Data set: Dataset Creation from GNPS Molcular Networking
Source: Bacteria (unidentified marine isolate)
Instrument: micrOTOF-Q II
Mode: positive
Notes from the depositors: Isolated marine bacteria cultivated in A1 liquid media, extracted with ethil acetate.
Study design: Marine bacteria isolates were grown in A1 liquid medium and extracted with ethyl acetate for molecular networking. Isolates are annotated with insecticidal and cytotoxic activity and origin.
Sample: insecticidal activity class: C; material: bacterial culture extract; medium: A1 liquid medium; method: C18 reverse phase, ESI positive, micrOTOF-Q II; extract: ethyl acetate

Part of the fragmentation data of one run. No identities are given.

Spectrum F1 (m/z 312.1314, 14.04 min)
93.0696 [18]; 94.0607 [19]; 98.0898 [19]; 105.0676 [69]; 106.0747 [17]; 107.0718 [33]; 111.0765 [22]; 115.0632 [45]; 140.0472 [32]; 144.0391 [17]; 147.0700 [24]; 185.0758 [27]; 253.1658 [21]; 256.0952 [18]; 266.1252 [100]; 267.1280 [29]; 275.2038 [29]; 280.2054 [21]; 293.0751 [21]; 294.1028 [25]; 296.1595 [18]; 310.1415 [21]

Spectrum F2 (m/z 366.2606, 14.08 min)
95.0796 [7]; 105.0588 [10]; 119.0747 [5]; 130.0682 [6]; 165.0260 [5]; 253.1557 [8]; 254.1547 [4]; 291.0858 [5]; 291.2491 [6]; 293.1988 [7]; 295.1945 [15]; 296.1967 [7]; 297.2177 [21]; 313.2105 [100]; 314.2156 [21]; 315.2338 [9]; 331.2224 [42]; 332.2256 [9]; 333.2371 [14]; 348.2145 [6]; 349.2227 [5]; 364.1173 [5]

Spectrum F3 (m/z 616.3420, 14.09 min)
91.0502 [10]; 276.1219 [10]; 293.0971 [9]; 305.1063 [8]; 310.7232 [8]; 312.1044 [8]; 339.1136 [8]; 371.2624 [12]; 401.7471 [8]; 456.3057 [7]; 527.2858 [7]; 550.3201 [11]; 564.2565 [8]; 566.2999 [13]; 582.2747 [8]; 583.2768 [7]; 584.3047 [13]; 598.3088 [11]; 601.3252 [12]; 613.3344 [11]; 614.3560 [12]; 616.3373 [100]

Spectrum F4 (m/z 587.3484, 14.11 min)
101.0616 [1]; 105.0691 [1]; 107.0783 [2]; 129.0492 [1]; 143.0892 [1]; 169.0684 [1]; 352.1171 [1]; 355.2592 [1]; 365.2132 [1]; 373.2775 [2]; 384.0947 [1]; 401.1353 [1]; 428.2028 [1]; 438.1759 [1]; 510.2192 [1]; 535.3288 [1]; 553.2847 [1]; 568.3341 [1]; 576.4042 [1]; 584.3221 [1]; 585.3478 [1]; 587.3456 [100]

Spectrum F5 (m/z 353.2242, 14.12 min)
104.0493 [8]; 108.0440 [7]; 120.0845 [8]; 133.0966 [11]; 141.0776 [9]; 145.0841 [7]; 152.0610 [7]; 264.1231 [7]; 272.0533 [10]; 277.1685 [10]; 278.0909 [11]; 288.1409 [8]; 291.1802 [9]; 308.1186 [15]; 312.0678 [13]; 315.1831 [11]; 318.1193 [8]; 320.1969 [9]; 334.1241 [7]; 336.1661 [9]; 351.2047 [24]; 353.2272 [100]

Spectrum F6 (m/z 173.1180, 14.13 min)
99.0193 [52]; 112.0191 [38]; 113.0174 [50]; 117.0959 [100]; 119.0545 [31]; 130.1498 [35]

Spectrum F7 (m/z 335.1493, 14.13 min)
103.0526 [52]; 105.0846 [59]; 107.0559 [66]; 130.0670 [82]; 136.0585 [55]; 139.0263 [59]; 145.0831 [52]; 151.1138 [65]; 245.0997 [65]; 262.1706 [72]; 276.1368 [75]; 279.2460 [55]; 288.1076 [59]; 290.1073 [61]; 297.2213 [100]; 298.2712 [58]; 304.0677 [55]; 306.1006 [58]; 317.0935 [68]; 317.2608 [56]; 319.2019 [92]; 333.0922 [61]

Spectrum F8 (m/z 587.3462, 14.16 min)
93.0654 [1]; 105.0721 [1]; 107.0839 [1]; 109.1091 [1]; 119.0793 [1]; 133.1036 [1]; 145.0968 [1]; 169.0788 [1]; 170.0914 [1]; 281.1544 [1]; 355.2589 [2]; 356.2596 [1]; 373.2707 [1]; 471.2531 [1]; 584.3138 [1]; 585.3730 [1]; 587.3452 [100]

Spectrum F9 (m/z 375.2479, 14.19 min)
102.0379 [29]; 105.0668 [29]; 111.0690 [30]; 128.0568 [35]; 154.0770 [27]; 163.1567 [29]; 207.8442 [26]; 265.1903 [30]; 281.1049 [29]; 283.1118 [52]; 287.1007 [40]; 296.2065 [28]; 297.2271 [33]; 299.0846 [28]; 303.0885 [29]; 314.2607 [31]; 315.2354 [83]; 316.0869 [49]; 328.1861 [28]; 339.2250 [40]; 340.2586 [36]; 373.2221 [100]

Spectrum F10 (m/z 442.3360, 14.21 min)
105.0660 [15]; 109.0612 [11]; 117.0878 [100]; 121.0988 [9]; 130.0641 [18]; 291.2233 [9]; 304.2010 [8]; 309.2130 [8]; 314.1205 [12]; 327.0059 [10]; 352.2869 [13]; 364.6879 [9]; 369.2167 [10]; 380.3335 [69]; 387.2721 [14]; 395.1524 [10]; 404.2433 [11]; 423.1641 [10]; 424.2428 [13]; 425.3176 [45]; 426.2936 [12]; 440.2899 [15]

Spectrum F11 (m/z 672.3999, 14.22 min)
109.1018 [4]; 249.1123 [4]; 266.1280 [17]; 267.1141 [12]; 268.1153 [4]; 269.1887 [5]; 283.1189 [3]; 285.1209 [3]; 287.0899 [3]; 304.0454 [3]; 345.1321 [3]; 353.2305 [5]; 398.0788 [3]; 412.3181 [27]; 413.3391 [6]; 496.0789 [3]; 541.2047 [3]; 655.3427 [3]; 656.3959 [4]; 669.3969 [3]; 670.3727 [6]; 672.4025 [100]

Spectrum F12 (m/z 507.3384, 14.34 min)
91.0552 [11]; 95.0836 [9]; 101.0669 [70]; 105.0695 [18]; 278.0804 [7]; 307.0763 [11]; 335.2217 [10]; 337.2596 [7]; 343.1001 [9]; 353.2438 [29]; 355.2560 [21]; 371.2617 [50]; 372.2577 [24]; 373.1031 [10]; 376.1179 [9]; 385.1178 [8]; 460.9878 [7]; 488.3033 [7]; 489.3217 [9]; 504.3082 [7]; 505.3071 [20]; 507.3359 [100]

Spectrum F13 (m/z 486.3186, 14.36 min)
91.0503 [2]; 105.0675 [3]; 122.0894 [2]; 273.0178 [2]; 294.1214 [3]; 296.1662 [2]; 345.1069 [2]; 350.1393 [3]; 351.2235 [2]; 353.2375 [3]; 365.2041 [2]; 375.2375 [3]; 413.2722 [3]; 431.3223 [2]; 433.2648 [2]; 449.3180 [2]; 467.3466 [6]; 468.3130 [3]; 469.3368 [3]; 484.2132 [5]; 484.3821 [4]; 486.3180 [100]

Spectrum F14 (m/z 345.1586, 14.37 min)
91.0576 [33]; 92.0479 [30]; 94.0759 [35]; 109.0714 [45]; 130.0668 [54]; 154.0612 [69]; 181.0760 [31]; 265.1849 [31]; 273.1863 [36]; 275.1185 [37]; 275.2128 [38]; 279.1106 [57]; 283.0473 [32]; 288.1075 [29]; 303.1737 [30]; 306.0062 [31]; 311.0499 [29]; 312.1097 [100]; 326.0966 [31]; 327.9916 [33]; 328.1241 [64]; 343.1616 [57]

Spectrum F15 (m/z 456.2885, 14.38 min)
98.0850 [7]; 105.0580 [8]; 133.1053 [10]; 266.1343 [10]; 274.1090 [10]; 281.0559 [10]; 283.1346 [8]; 311.1593 [8]; 332.1072 [9]; 339.2300 [24]; 357.2396 [12]; 359.2211 [8]; 367.2339 [27]; 368.2321 [9]; 385.2402 [52]; 386.2234 [19]; 387.2652 [9]; 403.2467 [100]; 404.2562 [12]; 421.2529 [20]; 437.1660 [10]; 454.3310 [33]

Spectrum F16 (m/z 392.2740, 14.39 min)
91.0463 [54]; 96.0431 [100]; 97.0404 [37]; 107.0809 [53]; 110.0541 [61]; 121.0228 [36]; 124.0911 [33]; 143.0873 [46]; 146.0710 [57]; 147.1238 [36]; 149.0282 [50]; 198.0915 [39]; 285.1638 [39]; 301.2117 [44]; 305.1989 [33]; 345.0953 [51]; 347.1183 [36]; 357.1364 [36]; 359.2060 [33]; 373.1497 [53]; 375.2036 [34]; 390.2037 [43]

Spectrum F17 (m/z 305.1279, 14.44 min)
89.0340 [14]; 103.0507 [11]; 106.0587 [11]; 107.0798 [10]; 115.0525 [27]; 116.0476 [74]; 118.0600 [27]; 121.0932 [10]; 130.0604 [21]; 141.0621 [10]; 144.0433 [100]; 169.0712 [13]; 268.0982 [19]; 270.1081 [27]; 271.0649 [16]; 272.0841 [25]; 279.0318 [11]; 286.1213 [12]; 286.9436 [17]; 287.1120 [78]; 298.0608 [12]; 303.1816 [16]

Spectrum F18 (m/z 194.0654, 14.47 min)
91.0519 [100]; 92.0544 [38]; 105.9266 [16]; 107.0397 [21]; 109.0226 [25]; 116.9657 [8]; 121.0040 [45]

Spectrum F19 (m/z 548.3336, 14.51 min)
105.0725 [1]; 111.0778 [1]; 130.0628 [8]; 158.0645 [9]; 159.0611 [3]; 281.8786 [1]; 290.1147 [1]; 327.1233 [1]; 341.1050 [1]; 353.2388 [1]; 371.2570 [3]; 376.0947 [1]; 504.2285 [1]; 529.1635 [1]; 529.3156 [1]; 530.2074 [1]; 534.3450 [1]; 545.3156 [1]; 545.4955 [1]; 546.1982 [3]; 546.3328 [2]; 548.3360 [100]

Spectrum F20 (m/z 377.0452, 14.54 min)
91.0491 [100]; 91.9625 [6]; 92.0552 [22]; 98.0897 [5]; 105.0656 [12]; 109.0001 [52]; 118.0308 [29]; 194.0585 [6]; 227.0391 [11]; 259.0938 [5]; 261.1130 [5]; 271.0829 [5]; 295.1314 [5]; 335.0465 [6]; 336.0416 [4]; 337.0276 [7]; 345.1562 [5]; 357.2531 [13]; 358.2762 [6]; 375.2605 [14]; 377.0475 [33]

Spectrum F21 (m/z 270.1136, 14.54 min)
91.0491 [15]; 92.0567 [4]; 103.0497 [5]; 107.0546 [5]; 108.0426 [100]; 109.0553 [14]; 115.0488 [11]; 117.0646 [5]; 126.0514 [8]; 149.0701 [10]

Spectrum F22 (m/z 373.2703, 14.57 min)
91.0540 [5]; 95.0813 [5]; 105.0691 [16]; 107.0825 [12]; 117.0656 [5]; 119.0861 [16]; 133.0999 [7]; 147.1190 [6]; 337.2532 [22]; 338.2470 [4]; 355.2629 [100]; 356.2622 [31]; 373.2703 [54]

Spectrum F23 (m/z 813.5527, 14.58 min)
337.2473 [7]; 353.2472 [6]; 355.2623 [68]; 356.2668 [8]; 371.2581 [5]; 373.2719 [100]; 374.2732 [9]; 389.2667 [4]; 391.2816 [11]; 781.5552 [9]; 799.5731 [4]

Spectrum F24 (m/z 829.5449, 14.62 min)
333.2182 [19]; 339.2352 [21]; 349.2201 [13]; 351.2314 [50]; 353.2544 [16]; 355.2725 [20]; 367.2239 [26]; 368.2299 [17]; 369.2390 [83]; 370.2484 [34]; 373.2696 [20]; 385.2443 [16]; 387.2522 [51]; 388.2508 [15]; 405.2643 [100]; 406.2648 [29]; 407.2434 [15]; 421.2569 [24]; 422.2820 [47]; 423.2739 [71]; 424.2906 [34]; 425.2200 [13]

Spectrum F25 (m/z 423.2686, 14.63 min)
105.0730 [10]; 133.1005 [7]; 331.1968 [7]; 333.2228 [14]; 334.2258 [6]; 339.2368 [12]; 349.2119 [16]; 350.2223 [7]; 351.2286 [55]; 352.2253 [12]; 353.2463 [31]; 354.2533 [7]; 355.2642 [8]; 367.2264 [17]; 368.2236 [9]; 369.2422 [100]; 370.2459 [22]; 371.2547 [29]; 372.2580 [11]; 387.2496 [28]; 388.2569 [7]; 405.2532 [8]

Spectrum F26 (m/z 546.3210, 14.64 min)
130.0619 [2]; 132.0688 [2]; 153.0998 [2]; 291.1190 [2]; 299.2347 [2]; 313.0779 [2]; 327.1176 [2]; 367.1230 [2]; 371.2602 [3]; 415.1101 [2]; 462.1958 [2]; 500.2989 [2]; 504.2113 [2]; 510.2799 [2]; 511.2595 [3]; 527.1998 [2]; 528.1926 [2]; 528.3087 [4]; 543.3572 [2]; 544.3124 [27]; 544.7560 [2]; 546.3187 [100]

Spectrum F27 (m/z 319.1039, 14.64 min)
93.0553 [8]; 103.0471 [8]; 104.0449 [17]; 105.0441 [10]; 106.0547 [12]; 118.0579 [8]; 128.0442 [13]; 132.0670 [9]; 133.0525 [8]; 144.0486 [11]; 145.0499 [5]; 255.0906 [14]; 256.0827 [51]; 257.0871 [11]; 265.1578 [6]; 273.1028 [84]; 274.0843 [100]; 275.0880 [7]; 292.0955 [65]; 293.0829 [8]; 301.1085 [6]; 302.0872 [55]

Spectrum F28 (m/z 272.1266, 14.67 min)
91.0496 [16]; 108.0433 [100]; 109.0455 [7]; 126.0517 [12]

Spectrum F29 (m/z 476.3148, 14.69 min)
103.0470 [2]; 120.0540 [2]; 157.0696 [2]; 255.1078 [2]; 259.0452 [2]; 265.1540 [2]; 274.1582 [2]; 276.0895 [2]; 316.2245 [2]; 342.7886 [2]; 374.2506 [3]; 382.3250 [2]; 395.3011 [3]; 396.3110 [2]; 398.1231 [2]; 414.2466 [2]; 416.1125 [2]; 424.2487 [2]; 429.0637 [2]; 458.2858 [6]; 474.3008 [11]; 476.3152 [100]

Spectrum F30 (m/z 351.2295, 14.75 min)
94.0681 [18]; 103.0573 [15]; 105.0660 [22]; 107.0441 [17]; 119.0695 [18]; 120.0855 [21]; 130.0666 [33]; 134.0593 [17]; 137.0894 [19]; 261.9937 [15]; 269.0967 [18]; 273.2158 [15]; 281.0815 [24]; 282.0471 [17]; 284.1815 [21]; 300.2014 [17]; 318.1241 [16]; 323.1328 [19]; 333.2330 [22]; 334.7020 [15]; 335.2189 [21]; 351.2293 [100]
